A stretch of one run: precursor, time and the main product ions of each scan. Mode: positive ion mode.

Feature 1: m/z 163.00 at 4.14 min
105.0338,20
116.9663,28
139.9820,100

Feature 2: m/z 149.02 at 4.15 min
105.0338,100
121.0286,4
149.0234,22

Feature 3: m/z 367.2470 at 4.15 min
107.0495,19
107.0858,24
109.1013,21
125.0963,18
133.1012,24
137.0962,22
149.0960,37
151.1119,19
177.1273,24
180.9893,22
191.1429,18
275.2001,100
349.1996,18
367.2472,17

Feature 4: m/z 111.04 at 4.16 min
103.5836,100

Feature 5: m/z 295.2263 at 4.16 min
107.0858,37
109.1014,31
119.0857,20
121.1013,38
125.0598,24
125.0960,30
127.1117,28
135.1168,31
147.1168,20
151.1116,25
163.1115,22
191.1065,21
209.1170,100
277.2156,65

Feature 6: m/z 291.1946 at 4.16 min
107.0495,25
107.0856,24
117.0699,19
119.0857,40
131.0854,26
135.0803,36
145.1011,39
147.0802,39
149.0961,22
161.0962,24
163.1117,21
193.1223,26
273.1843,62
291.1945,100

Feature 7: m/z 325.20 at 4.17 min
107.0860,40
109.0648,47
109.1013,58
121.1014,37
123.0804,51
125.0965,52
137.0960,38
191.1061,55
209.1165,35
261.1848,53
271.1696,35
289.1799,100
307.1900,46
325.1974,80

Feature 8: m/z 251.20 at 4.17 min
107.0860,62
109.1014,100
111.0807,31
119.0855,34
121.1014,74
123.1169,36
133.1012,60
135.1169,62
145.1011,33
147.1168,64
149.1324,36
173.1322,37
233.1900,44
251.2007,91

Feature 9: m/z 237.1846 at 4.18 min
105.0702,10
107.0857,17
109.0650,19
109.1013,16
119.0857,9
121.1011,10
123.1168,14
125.0960,13
127.1117,69
133.1011,39
143.1065,12
145.1010,23
151.1116,100
155.1066,19

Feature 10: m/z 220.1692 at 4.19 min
105.0701,100
122.0965,79
196.9393,3
205.1580,5
220.1682,25

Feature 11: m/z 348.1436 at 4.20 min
105.0338,11
109.1014,3
121.0286,11
149.0596,95
150.0632,3
155.1067,5
165.0545,100
173.1171,7
181.0488,2
182.0524,2

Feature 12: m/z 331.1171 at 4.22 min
105.0338,18
121.0285,19
149.0596,96
165.0545,100

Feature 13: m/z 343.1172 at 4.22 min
209.0593,3
240.2318,100
282.0880,10
297.0752,9
299.0908,7
310.0828,5
313.0700,12
327.0856,5
328.0935,14
343.1170,81

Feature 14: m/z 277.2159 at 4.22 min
105.0703,16
107.0858,39
109.1014,24
119.0856,16
121.1014,41
133.1011,18
135.1168,54
145.1012,13
147.1168,19
149.1324,37
235.1694,13
241.1948,12
259.2055,19
277.2157,100

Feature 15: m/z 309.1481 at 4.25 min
107.0494,66
133.0647,69
137.0596,92
147.0438,27
147.0803,27
161.0595,57
162.0673,100
185.0958,28
229.0856,36
235.0750,91
255.1010,35
267.1012,47
277.1219,32
309.1481,56

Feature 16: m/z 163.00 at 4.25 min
105.0338,24
116.9664,30
139.9821,100

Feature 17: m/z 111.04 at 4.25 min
103.3829,100

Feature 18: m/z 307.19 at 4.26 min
107.0856,11
109.1013,8
123.0802,9
125.0960,7
135.0801,11
163.0752,21
163.1118,7
191.1064,18
205.1220,43
243.1744,8
261.1846,12
271.1685,17
289.1793,100
307.1876,54

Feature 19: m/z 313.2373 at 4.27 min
105.0338,95
107.0858,49
109.1014,37
119.0855,22
121.1012,45
123.1172,22
125.0961,100
133.1015,20
135.1167,29
137.0958,25
147.1164,20
149.0598,33
189.1120,32
277.2157,57

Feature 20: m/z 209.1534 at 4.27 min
105.0339,6
107.0858,8
109.1014,5
121.1013,8
123.0806,8
133.1010,8
149.0597,7
149.1324,8
151.1114,8
173.1321,5
177.0549,6
191.1430,13
195.0667,5
209.1532,100

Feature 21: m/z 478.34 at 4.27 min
102.0553,6
104.0708,5
109.1014,3
127.0392,4
149.0597,3
188.0914,3
206.1021,8
224.1126,10
262.2531,5
280.2631,33
298.2735,31
316.2842,100
358.2958,6
478.3460,6

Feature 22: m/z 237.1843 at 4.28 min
105.0704,15
107.0859,28
109.0652,21
109.1014,23
121.1014,20
123.1167,17
125.0965,14
127.1118,71
133.1011,43
143.1067,12
145.1012,29
151.1116,100
155.1065,21
179.1057,14

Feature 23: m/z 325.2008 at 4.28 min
107.0856,36
123.0805,39
125.0961,32
135.0804,31
137.0959,68
149.0963,26
163.1118,28
191.1061,54
205.1221,42
209.1169,48
261.1844,39
271.1696,25
289.1790,100
307.1893,40

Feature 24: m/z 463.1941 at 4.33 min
107.0857,1
125.0957,1
129.0523,1
214.2508,1
233.0777,2
243.0831,16
341.1561,7
347.1095,14
375.1387,1
417.1589,1
463.1914,100

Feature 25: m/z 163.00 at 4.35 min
105.0338,30
116.9663,30
139.9820,100

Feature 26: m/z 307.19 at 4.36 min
107.0856,9
121.0648,9
123.0805,8
135.0804,13
159.0803,9
177.0910,12
179.1064,8
191.1064,39
205.1223,13
243.1741,16
261.1845,16
271.1690,21
289.1795,55
307.1877,100

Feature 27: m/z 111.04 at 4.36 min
108.0695,100

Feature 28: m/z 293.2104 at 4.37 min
107.0494,34
107.0858,47
109.1014,34
119.0856,31
125.0961,31
133.1010,32
137.0959,32
147.1166,31
149.0960,85
151.1115,44
163.1114,45
221.0806,31
275.2002,100
293.2098,60

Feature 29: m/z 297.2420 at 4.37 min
107.0858,44
109.1014,100
121.1012,69
123.1169,54
125.0962,27
133.1011,27
135.1168,60
137.1325,27
147.1167,33
149.1324,31
237.0905,56
243.2100,29
261.2209,38
279.2314,76

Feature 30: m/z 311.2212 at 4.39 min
107.0857,31
109.1013,50
121.1012,28
125.0961,43
127.1118,34
133.1009,24
139.1115,28
149.0956,29
155.1064,33
163.1114,30
209.1169,100
237.1116,67
275.2000,84
293.2102,70

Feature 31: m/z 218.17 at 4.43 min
114.0335,5
130.0462,20
135.0568,5
137.0542,17
144.0614,10
158.0773,8
158.0952,6
159.0929,7
166.0944,5
168.0989,22
177.1034,100
186.1082,66
194.9434,94
199.0639,5

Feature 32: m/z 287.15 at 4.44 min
112.0759,5
113.0793,2
116.0576,2
135.0440,10
136.0473,9
172.0473,2
174.0629,3
201.0544,45
202.0578,100
287.1466,86

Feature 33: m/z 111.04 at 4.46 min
111.0444,37
111.0806,100
111.0921,24

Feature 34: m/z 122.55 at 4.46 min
100.0247,63
105.0336,19
105.0701,25
116.9663,100
117.9992,18

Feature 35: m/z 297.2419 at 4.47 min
107.0857,61
109.1014,83
111.0807,36
121.1012,100
123.1169,31
127.1118,57
135.1168,95
137.1322,30
149.1324,90
163.1115,23
233.2259,49
243.2104,33
261.2207,51
279.2307,44

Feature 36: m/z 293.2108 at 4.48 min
107.0494,55
107.0858,47
133.1012,50
137.0961,39
145.1011,40
151.1116,97
159.1167,45
161.0959,45
163.1115,98
177.1272,73
229.1949,42
247.2054,48
275.2001,100
293.2101,83

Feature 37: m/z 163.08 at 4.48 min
105.0338,44
116.9663,21
139.9820,100
145.0650,2

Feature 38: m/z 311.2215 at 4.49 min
107.0857,37
109.1014,70
121.1013,37
133.1012,66
135.1168,42
137.0959,47
155.1065,52
163.1116,42
167.1063,33
247.2053,38
257.1896,38
265.2151,34
275.2000,100
293.2104,78

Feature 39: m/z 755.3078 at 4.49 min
129.0700,5
169.1007,6
195.1167,17
235.1482,5
253.1583,36
313.1790,17
335.1620,7
395.1824,14
455.2035,24
515.2241,42
575.2456,73
635.2665,100
695.2872,79
755.3031,21

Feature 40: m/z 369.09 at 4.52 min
105.0338,13
107.0858,3
109.1014,4
121.1012,3
125.0958,2
149.0596,36
151.1116,3
157.0258,2
217.0469,100
229.1433,2
277.2159,5

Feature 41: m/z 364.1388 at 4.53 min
105.0338,56
149.0596,100
181.0493,36

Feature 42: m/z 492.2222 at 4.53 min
105.0338,13
117.0912,7
149.0235,4
149.0596,100
163.0752,7
193.0857,14
207.0650,2
371.1874,2

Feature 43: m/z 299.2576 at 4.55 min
107.0495,100
107.0858,67
109.1014,97
111.1171,77
119.0858,50
121.1013,59
123.1170,64
125.0962,63
133.1012,59
141.1274,46
147.1168,66
161.1323,64
245.2261,85
263.2363,49

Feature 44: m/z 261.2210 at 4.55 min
107.0859,12
121.1012,27
133.1012,16
135.1168,18
145.1010,13
147.1168,17
149.0234,14
149.0959,44
161.1322,26
163.1114,16
173.1320,13
177.1272,12
243.2102,52
261.2208,100

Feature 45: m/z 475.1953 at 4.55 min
105.0338,19
117.0910,4
149.0236,6
149.0596,100
163.0751,12
193.0855,8
355.1664,2
415.1849,3

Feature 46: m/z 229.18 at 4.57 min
103.0754,3
107.0855,3
109.1014,100
111.0806,5
113.0598,9
119.0857,9
137.0961,6
137.1320,3
155.1065,13
155.1426,9
173.1171,26
173.1533,6
183.1164,4
229.1778,20

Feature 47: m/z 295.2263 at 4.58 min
107.0858,39
109.1015,47
119.0857,44
121.1013,52
125.0961,32
133.1011,42
135.1168,37
137.0960,58
149.1324,29
151.1117,51
161.1322,28
165.1274,31
259.2052,33
277.2157,100

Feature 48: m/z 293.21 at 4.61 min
105.0701,39
107.0857,61
109.1014,38
119.0856,47
121.1013,48
125.0961,34
133.1011,46
137.0959,45
147.1165,37
149.0960,75
151.1116,95
163.1116,59
275.2000,95
293.2100,100

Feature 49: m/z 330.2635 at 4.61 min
107.0858,43
109.1014,100
119.0856,43
121.1013,53
123.1168,27
125.0962,34
133.1011,34
135.1168,33
139.1117,33
147.1167,33
149.1323,27
155.1065,52
173.1170,41
277.2159,94

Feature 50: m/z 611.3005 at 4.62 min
125.0962,3
175.0960,1
189.1121,3
197.0783,11
211.0938,25
213.1120,6
227.1274,11
249.1087,2
401.2154,2
423.1973,51
437.2140,27
611.3009,100

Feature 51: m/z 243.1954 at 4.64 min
107.0857,35
109.1013,100
119.0859,9
121.1011,8
123.0807,8
123.1168,48
125.0965,8
133.1009,28
137.1325,8
147.1166,9
149.1323,9
179.1797,39
189.1631,41
243.1935,21

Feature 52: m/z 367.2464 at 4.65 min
134.9843,2
152.9945,14
162.9789,14
180.9895,100
198.9999,5
237.0519,4
275.2003,3
293.2104,7
367.2458,10

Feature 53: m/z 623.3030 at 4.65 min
123.0804,1
125.0955,3
153.0900,1
189.1109,4
209.0781,30
211.0939,12
227.1265,7
435.1450,1
435.1980,32
437.1590,1
437.2139,31
515.4708,1
605.2448,3
623.2995,100

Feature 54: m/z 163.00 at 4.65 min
105.0338,58
107.0857,2
116.9663,29
139.9820,100

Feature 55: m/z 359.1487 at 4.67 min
105.0338,62
107.0491,3
121.0285,80
163.0751,86
179.0700,100

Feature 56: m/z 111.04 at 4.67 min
111.0443,24
111.0553,7
111.0805,100
111.0920,21

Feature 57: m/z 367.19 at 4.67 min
134.9838,3
152.9946,15
162.9789,16
180.9894,100
199.0003,5
237.0521,4
293.2102,4

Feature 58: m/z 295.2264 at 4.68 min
105.0700,19
107.0858,26
109.1015,27
119.0856,22
121.1012,30
125.0961,21
133.1010,23
135.1167,26
147.1165,19
151.1117,30
165.1271,24
259.2053,25
277.2157,100
295.2260,56

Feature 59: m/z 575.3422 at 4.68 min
107.0858,10
125.0961,74
143.1066,12
153.0909,11
171.1014,23
189.1119,100
227.1274,69
245.1380,21
295.1901,6
369.2266,30
387.2373,26
397.2215,9
415.2325,14
539.3209,7

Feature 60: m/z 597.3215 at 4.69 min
125.0958,5
183.0989,8
189.1124,4
211.0938,18
227.1277,11
249.1095,4
353.2281,2
387.2372,5
409.2185,48
437.2136,21
597.3224,100

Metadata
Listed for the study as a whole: Homo sapiens, Felis catus
Acquired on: qExactive
Method: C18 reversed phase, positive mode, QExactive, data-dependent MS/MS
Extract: 70% methanol swab extract
Title: Fermentation Festival Samples GNPS
Accession: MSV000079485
